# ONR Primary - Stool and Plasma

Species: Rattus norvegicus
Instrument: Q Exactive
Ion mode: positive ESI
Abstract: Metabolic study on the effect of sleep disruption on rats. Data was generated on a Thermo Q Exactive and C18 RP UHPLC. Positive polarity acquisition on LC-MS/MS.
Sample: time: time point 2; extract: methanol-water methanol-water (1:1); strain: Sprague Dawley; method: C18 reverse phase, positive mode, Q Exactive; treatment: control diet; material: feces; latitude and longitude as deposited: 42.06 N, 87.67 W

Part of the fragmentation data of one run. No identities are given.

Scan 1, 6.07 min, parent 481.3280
189.114 6
200.827 5
320.087 6
427.321 12
481.330 100

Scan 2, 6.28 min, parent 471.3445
95.086 8
106.992 7
109.102 12
121.101 8
152.156 9
169.044 8
187.148 9
194.978 7
357.948 8
399.219 8
471.348 100

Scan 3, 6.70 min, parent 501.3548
80.948 8
83.103 4
110.956 5
184.883 5
201.954 6
227.107 14
323.257 11
373.714 5
422.002 6
483.347 9
501.351 100

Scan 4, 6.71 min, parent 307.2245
67.055 11
81.071 7
95.086 7
97.987 5
149.096 11
150.099 15
181.068 16
276.743 5
307.224 100

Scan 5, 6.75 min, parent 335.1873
81.071 22
87.074 14
188.834 16
265.968 15
335.188 100

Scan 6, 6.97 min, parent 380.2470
56.966 7
63.898 6
80.949 7
98.968 7
106.027 6
137.135 6
162.154 7
165.069 6
321.209 34
339.221 100
340.223 10
357.183 10
357.231 63
375.185 14
375.241 11
380.247 10

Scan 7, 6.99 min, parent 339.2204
61.329 5
69.795 5
74.817 5
95.315 5
100.959 5
131.436 5
321.209 34
339.220 100

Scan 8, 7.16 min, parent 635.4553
134.846 4
147.811 4
149.096 6
161.057 4
204.174 4
230.010 5
243.905 4
337.170 4
337.204 28
355.216 100
356.218 9
364.293 5
373.226 12
635.454 9

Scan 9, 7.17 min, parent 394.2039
88.988 6
104.089 5
183.044 6
224.759 6
333.150 7
351.162 12
353.176 28
369.173 13
371.188 100
372.191 24
394.198 10

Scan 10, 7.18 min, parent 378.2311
50.076 5
65.062 5
266.732 5
337.205 34
355.215 100
373.225 17
374.233 7
378.234 8

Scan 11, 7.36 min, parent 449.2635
62.488 4
64.118 4
109.741 5
164.701 5
299.195 25
449.263 100

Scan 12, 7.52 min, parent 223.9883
155.975 100
177.129 60
177.956 78
193.193 60
199.782 49
200.972 79
